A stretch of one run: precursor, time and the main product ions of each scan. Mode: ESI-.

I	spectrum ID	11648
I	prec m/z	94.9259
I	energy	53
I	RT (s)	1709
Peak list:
51.431/48 52.399/48 53.183/49 58.273/56 60.290/51
78.615/55 86.227/50 88.250/49 94.926/100
//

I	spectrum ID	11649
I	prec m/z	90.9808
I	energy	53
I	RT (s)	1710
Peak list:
54.740/87 56.459/89 86.502/100
//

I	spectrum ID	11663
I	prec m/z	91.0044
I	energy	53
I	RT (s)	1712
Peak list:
56.239/96 64.718/81 73.238/100
//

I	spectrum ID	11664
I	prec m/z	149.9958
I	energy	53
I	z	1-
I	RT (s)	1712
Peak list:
70.075/22 70.981/22 106.006/57 126.944/25 149.996/100
//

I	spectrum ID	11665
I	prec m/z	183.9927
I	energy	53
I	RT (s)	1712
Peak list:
57.976/4 68.996/100 69.999/47 91.990/6 93.989/4
112.987/5 113.990/24 161.031/4
//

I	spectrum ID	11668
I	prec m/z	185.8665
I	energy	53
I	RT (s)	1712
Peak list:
53.073/16 61.988/100 62.048/18 81.977/15 92.902/17
139.874/77 157.884/46
//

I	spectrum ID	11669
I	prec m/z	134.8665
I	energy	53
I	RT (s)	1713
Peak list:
65.014/42 65.896/9 66.010/21 89.025/9 91.992/13
92.026/100 134.867/85
//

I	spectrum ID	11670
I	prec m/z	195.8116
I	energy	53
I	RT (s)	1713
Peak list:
61.988/36 156.063/20 160.843/100 195.813/28
//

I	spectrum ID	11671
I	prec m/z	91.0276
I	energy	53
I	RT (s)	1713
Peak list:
55.120/87 55.790/76 61.654/90 63.432/94 72.742/100
80.867/96
//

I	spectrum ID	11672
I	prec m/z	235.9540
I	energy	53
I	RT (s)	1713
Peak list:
61.988/100 67.253/7 71.822/8 86.149/8 91.989/11
91.993/16 171.569/10
//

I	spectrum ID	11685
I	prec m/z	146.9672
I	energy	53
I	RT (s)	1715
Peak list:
61.988/100
//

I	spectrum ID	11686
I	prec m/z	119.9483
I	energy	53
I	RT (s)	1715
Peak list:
61.988/100 106.871/1
//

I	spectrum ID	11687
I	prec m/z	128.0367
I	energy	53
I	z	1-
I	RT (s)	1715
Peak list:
53.044/7 74.956/9 128.037/100
//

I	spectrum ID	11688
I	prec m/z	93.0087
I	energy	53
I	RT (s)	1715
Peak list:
57.904/24 65.015/53 93.010/100
//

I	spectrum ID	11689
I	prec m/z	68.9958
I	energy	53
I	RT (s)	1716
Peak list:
66.780/100 67.062/81
//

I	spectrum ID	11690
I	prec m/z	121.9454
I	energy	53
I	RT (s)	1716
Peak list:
50.400/3 51.793/3 61.988/100 72.657/3 79.299/2
91.988/4 91.993/5 100.528/3
//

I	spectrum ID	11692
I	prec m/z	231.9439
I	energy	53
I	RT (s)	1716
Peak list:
55.912/3 61.988/100 67.044/3 91.989/5 99.927/15
146.968/5 206.879/3
//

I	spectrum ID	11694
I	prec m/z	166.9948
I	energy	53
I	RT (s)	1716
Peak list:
54.942/19 67.441/24 68.996/100 79.825/21 86.691/26
91.989/22 99.631/20
//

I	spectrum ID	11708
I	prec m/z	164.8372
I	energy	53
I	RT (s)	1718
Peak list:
61.988/19 80.345/9 91.715/12 91.992/24 154.524/10
156.560/13 164.837/100
//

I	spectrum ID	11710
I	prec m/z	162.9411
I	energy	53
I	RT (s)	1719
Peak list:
52.922/3 61.988/100 91.991/7
//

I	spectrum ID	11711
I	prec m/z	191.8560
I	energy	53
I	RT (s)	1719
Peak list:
58.054/8 61.988/100 91.991/19 92.999/10 145.863/46
163.874/36
//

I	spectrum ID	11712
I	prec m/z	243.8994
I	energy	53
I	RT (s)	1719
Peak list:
51.329/6 58.807/6 61.988/100 69.227/8 78.760/6
80.283/8 126.204/7 170.339/8 172.970/7
//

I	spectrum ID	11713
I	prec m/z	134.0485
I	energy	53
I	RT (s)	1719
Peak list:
51.084/10 57.274/14 97.451/13 107.038/26 131.722/14
134.049/100
//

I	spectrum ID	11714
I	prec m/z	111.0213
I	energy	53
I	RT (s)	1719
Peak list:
73.876/46 78.959/94 94.997/44 111.022/100
//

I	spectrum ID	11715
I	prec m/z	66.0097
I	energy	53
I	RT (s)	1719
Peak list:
58.053/2 58.466/2 66.010/100
//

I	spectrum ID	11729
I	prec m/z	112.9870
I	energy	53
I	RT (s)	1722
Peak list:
68.996/100 91.991/1 112.987/4
//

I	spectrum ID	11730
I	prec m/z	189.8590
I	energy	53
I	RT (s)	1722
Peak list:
61.988/100 88.900/2 143.867/56 161.877/41 164.123/2
185.128/2 189.859/7
//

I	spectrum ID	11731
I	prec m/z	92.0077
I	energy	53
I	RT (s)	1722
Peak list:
60.424/83 66.740/100
//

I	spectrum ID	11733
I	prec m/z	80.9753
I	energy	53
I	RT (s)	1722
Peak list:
50.591/81 53.846/86 59.044/94 63.039/97 79.253/100
//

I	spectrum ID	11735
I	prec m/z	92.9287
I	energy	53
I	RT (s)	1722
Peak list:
64.007/53 65.015/100 92.929/93
//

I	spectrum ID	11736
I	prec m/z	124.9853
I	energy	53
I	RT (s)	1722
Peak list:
53.194/4 56.584/5 56.602/5 61.988/100 73.424/5
93.706/5 96.961/8 97.015/5
//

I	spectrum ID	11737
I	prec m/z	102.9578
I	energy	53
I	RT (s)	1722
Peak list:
57.596/49 61.988/100 69.762/46 98.420/53
//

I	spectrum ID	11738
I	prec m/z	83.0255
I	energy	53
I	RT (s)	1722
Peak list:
50.182/13 55.376/13 56.316/13 58.159/13 58.592/16
66.068/13 83.026/100
//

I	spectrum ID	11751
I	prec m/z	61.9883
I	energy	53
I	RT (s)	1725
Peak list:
61.988/100
//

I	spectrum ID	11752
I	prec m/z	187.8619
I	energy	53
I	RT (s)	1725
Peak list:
61.988/100 91.989/1 141.870/60 159.880/38 187.862/5
//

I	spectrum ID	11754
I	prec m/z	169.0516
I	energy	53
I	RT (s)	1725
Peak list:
60.080/35 79.978/39 83.014/69 91.989/48 91.993/100
122.896/46 137.147/50
//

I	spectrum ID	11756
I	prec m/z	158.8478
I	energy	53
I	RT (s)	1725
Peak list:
87.146/48 89.858/45 91.991/100 105.971/44 158.848/75
//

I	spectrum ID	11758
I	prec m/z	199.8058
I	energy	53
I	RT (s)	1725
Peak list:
56.978/52 61.988/100 91.991/88 162.840/89
//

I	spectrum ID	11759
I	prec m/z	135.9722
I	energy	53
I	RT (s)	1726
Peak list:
56.414/9 61.988/100 69.166/9 69.935/10 85.199/10
100.624/10 135.972/24
//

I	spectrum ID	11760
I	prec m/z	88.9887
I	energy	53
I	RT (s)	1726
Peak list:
60.076/100 81.935/93 84.041/92
//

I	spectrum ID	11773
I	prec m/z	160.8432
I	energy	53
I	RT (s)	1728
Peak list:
64.007/4 73.038/4 91.993/5 149.870/4 160.843/100
//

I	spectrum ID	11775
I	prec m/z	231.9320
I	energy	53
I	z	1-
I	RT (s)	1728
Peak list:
61.988/100 99.927/12 144.878/4
//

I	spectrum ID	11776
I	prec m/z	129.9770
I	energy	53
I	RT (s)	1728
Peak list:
61.988/100 63.003/5 91.993/7 117.016/6
//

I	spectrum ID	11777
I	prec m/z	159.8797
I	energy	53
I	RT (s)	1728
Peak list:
56.064/18 61.988/100 121.931/28 141.869/67 159.880/43
//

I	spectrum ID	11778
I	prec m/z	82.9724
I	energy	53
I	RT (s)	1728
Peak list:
55.444/87 57.676/98 58.169/96 58.351/93 63.126/89
64.888/95 66.634/100 66.939/99 74.485/87
//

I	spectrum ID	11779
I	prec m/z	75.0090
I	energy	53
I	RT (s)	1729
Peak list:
71.487/16 71.836/16 75.009/100
//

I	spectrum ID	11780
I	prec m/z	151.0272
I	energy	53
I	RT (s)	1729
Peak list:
51.272/71 58.504/78 59.183/66 70.367/81 91.989/100
108.022/97
//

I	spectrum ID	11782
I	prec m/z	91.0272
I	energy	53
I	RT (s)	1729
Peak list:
55.119/79 72.345/100 89.215/77
//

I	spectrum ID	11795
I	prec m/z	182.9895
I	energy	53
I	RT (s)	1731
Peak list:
68.996/100 112.987/26
//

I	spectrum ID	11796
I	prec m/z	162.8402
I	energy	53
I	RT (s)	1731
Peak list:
61.988/98 65.999/3 91.991/8 162.841/100
//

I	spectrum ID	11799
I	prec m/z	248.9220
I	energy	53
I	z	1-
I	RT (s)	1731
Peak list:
61.988/42 72.089/14 77.944/14 91.991/26 99.927/100
146.120/14 184.211/14 235.927/16
//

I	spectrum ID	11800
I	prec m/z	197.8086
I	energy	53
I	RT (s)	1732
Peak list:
50.004/16 61.988/100 70.978/20 91.991/41 111.000/21
111.844/20 160.844/38 162.841/74 197.810/29
//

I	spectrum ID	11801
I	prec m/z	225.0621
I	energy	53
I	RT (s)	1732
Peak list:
61.454/86 95.480/100
//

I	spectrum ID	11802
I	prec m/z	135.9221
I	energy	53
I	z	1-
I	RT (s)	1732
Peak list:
53.039/8 61.988/100 91.988/11 91.993/14
//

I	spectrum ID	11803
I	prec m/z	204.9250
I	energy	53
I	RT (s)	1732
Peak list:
61.988/100 76.931/5 94.048/6 158.007/5
//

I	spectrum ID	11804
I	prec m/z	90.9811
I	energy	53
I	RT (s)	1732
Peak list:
52.696/78 69.560/84 70.517/82 72.374/100 76.442/88
86.751/83 87.180/87
//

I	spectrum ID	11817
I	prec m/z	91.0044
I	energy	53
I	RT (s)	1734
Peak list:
54.432/91 54.479/96 62.419/81 66.925/100 84.637/95
//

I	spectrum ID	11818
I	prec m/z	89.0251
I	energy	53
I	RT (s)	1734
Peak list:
51.935/4 52.227/3 68.192/4 68.598/4 89.025/100
//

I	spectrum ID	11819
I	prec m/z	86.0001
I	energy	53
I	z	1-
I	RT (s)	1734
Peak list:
50.041/6 55.582/6 55.614/6 55.731/6 56.179/7
64.978/8 68.776/6 76.533/8 86.000/100
//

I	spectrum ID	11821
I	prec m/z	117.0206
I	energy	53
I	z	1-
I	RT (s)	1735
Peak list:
53.027/13 67.035/13 73.030/100 99.927/53 117.021/42
//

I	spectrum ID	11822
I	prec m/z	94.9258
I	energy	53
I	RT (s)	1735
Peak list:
70.403/92 74.070/100 88.428/92 94.926/91
//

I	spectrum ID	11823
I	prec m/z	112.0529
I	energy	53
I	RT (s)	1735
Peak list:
64.715/14 78.872/14 90.670/19 91.992/39 112.053/100
//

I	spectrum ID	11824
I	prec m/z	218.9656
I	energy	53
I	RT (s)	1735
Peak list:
61.988/100 68.996/69 91.991/22 126.955/19 154.949/31
189.134/21
//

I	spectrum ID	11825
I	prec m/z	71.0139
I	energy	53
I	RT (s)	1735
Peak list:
53.003/17 71.014/100
//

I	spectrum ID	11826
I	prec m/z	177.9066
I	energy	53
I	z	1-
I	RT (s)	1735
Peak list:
61.988/100 85.991/15 91.989/34 132.838/15
//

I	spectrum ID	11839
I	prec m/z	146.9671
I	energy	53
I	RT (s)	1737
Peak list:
61.988/100
//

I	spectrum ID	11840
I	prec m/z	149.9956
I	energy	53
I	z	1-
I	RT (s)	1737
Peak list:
91.991/40 94.992/26 106.006/59 110.862/24 149.996/100
//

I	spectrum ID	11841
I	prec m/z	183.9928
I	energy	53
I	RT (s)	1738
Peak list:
57.932/3 68.996/100 69.999/42 112.987/10 113.990/23
145.877/5 145.983/3
//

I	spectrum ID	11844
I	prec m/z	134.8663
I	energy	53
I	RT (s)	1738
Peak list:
65.015/34 66.010/27 91.991/16 92.026/92 134.867/100
//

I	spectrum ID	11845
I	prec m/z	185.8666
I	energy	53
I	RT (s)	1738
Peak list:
61.988/100 64.020/27 67.064/29 91.991/65 139.874/70
//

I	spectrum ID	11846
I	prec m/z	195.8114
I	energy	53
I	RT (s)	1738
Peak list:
54.977/18 61.988/33 91.988/21 91.993/20 160.843/100
169.061/26
//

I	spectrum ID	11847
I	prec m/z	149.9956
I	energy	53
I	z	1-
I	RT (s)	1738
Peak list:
51.598/74 52.199/84 53.517/71 56.122/79 60.129/71
72.027/78 83.591/83 88.339/73 91.990/100
//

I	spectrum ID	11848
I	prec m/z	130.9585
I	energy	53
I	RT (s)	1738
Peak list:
55.310/94 59.298/87 59.386/98 68.750/91 76.582/82
76.826/100 123.804/100
//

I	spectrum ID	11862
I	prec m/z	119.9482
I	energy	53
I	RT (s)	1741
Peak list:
61.988/100 69.648/1 116.080/1
//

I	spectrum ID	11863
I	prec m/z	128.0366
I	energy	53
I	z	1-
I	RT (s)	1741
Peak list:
50.085/8 67.352/9 70.764/10 92.463/11 113.679/9
115.285/11 128.037/100
//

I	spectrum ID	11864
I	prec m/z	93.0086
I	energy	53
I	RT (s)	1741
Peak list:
63.906/27 64.007/32 65.015/100 65.999/48 93.010/90
//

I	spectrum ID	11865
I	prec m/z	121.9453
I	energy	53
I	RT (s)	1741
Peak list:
58.188/2 61.988/100 63.339/3 71.138/3 71.830/3
73.216/3 86.716/4 92.904/3
//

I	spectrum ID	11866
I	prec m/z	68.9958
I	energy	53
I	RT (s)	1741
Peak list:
50.652/97 55.058/88 55.318/87 56.853/91 57.824/100
58.174/91 59.877/97 60.374/89 61.292/85 66.495/99
//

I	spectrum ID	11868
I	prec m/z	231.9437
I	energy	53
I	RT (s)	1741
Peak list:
51.064/3 57.900/3 61.988/100 91.991/7 99.927/17
//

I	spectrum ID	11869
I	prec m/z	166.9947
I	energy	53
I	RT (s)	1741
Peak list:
57.445/17 63.819/16 68.996/100 87.519/18 88.593/17
91.992/32 92.277/16 115.141/17 132.664/17 152.624/17
//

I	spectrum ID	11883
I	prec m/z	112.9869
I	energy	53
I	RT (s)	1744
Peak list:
68.996/100 112.987/4
//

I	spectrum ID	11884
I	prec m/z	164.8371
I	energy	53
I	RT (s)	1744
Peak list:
61.988/22 65.999/11 91.989/14 164.838/100
//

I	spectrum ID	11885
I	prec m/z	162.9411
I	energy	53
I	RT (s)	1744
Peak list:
50.935/3 61.988/100 91.991/7 97.054/3 112.843/4
160.874/4
//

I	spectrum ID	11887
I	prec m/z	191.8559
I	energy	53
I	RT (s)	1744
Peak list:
61.988/100 92.999/11 145.864/40 148.183/11 163.874/33
178.977/12
//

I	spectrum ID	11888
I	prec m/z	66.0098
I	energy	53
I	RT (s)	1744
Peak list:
56.970/2 57.998/2 63.010/2 66.010/100
//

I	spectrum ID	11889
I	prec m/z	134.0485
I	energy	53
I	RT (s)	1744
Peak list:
50.055/20 58.912/18 91.988/29 91.993/22 92.026/27
107.038/41 134.049/100
//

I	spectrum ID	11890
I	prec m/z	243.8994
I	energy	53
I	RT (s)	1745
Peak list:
61.988/100 69.004/9 177.978/11 183.983/10
//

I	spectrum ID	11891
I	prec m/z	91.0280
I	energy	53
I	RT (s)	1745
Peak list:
51.003/57 66.106/64 73.293/100
//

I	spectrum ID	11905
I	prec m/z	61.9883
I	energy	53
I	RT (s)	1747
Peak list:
61.988/100
//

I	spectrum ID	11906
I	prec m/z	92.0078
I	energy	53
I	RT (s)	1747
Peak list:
55.258/89 63.844/100
//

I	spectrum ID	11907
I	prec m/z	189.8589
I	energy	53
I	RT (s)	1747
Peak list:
61.988/100 64.916/2 90.858/3 91.991/3 143.867/55
153.106/2 161.877/42 184.841/3 189.860/5
//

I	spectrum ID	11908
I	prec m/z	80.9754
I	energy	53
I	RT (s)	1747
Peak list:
58.540/80 66.428/81 71.980/100
//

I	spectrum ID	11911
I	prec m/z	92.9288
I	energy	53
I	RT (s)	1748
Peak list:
64.007/35 65.015/89 65.999/23 70.935/27 88.014/27
88.910/26 92.929/100
//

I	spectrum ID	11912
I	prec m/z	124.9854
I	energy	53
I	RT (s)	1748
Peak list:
61.108/4 61.988/100 64.079/4 93.705/4 96.961/7
103.837/4
//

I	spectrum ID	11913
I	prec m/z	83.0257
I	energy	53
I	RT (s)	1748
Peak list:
51.560/13 60.327/11 83.026/100
//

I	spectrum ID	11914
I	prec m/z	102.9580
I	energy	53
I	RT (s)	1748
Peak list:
55.396/50 61.989/100 63.607/47 67.756/48 98.012/58
//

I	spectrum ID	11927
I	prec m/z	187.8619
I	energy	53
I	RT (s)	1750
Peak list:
52.018/1 52.904/2 61.988/100 91.993/2 141.869/50
153.802/2 159.880/38 187.862/5
//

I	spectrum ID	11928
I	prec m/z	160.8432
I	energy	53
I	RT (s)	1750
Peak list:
56.128/4 102.574/4 117.490/4 160.843/100
//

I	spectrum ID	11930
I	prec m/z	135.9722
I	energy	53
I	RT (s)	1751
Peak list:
61.988/100 66.951/10 68.900/8 91.990/10 135.972/20
//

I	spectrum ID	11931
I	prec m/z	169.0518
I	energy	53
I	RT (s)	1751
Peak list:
83.015/46 84.898/30 91.990/100 111.960/39 169.052/38
//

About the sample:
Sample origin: Mus musculus
Acquired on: Thermo Q Exactive Orbitrap
Sample: material: duodenum intestinal content; time: 4 h after injection; treatment: vehicle (saline); treatment group: Vehicle; chromatography: HILIC; Merck SeQuant ZIC-HILIC (150 x 2.1 mm, 5 µm); sample source: Intestinal content
Study: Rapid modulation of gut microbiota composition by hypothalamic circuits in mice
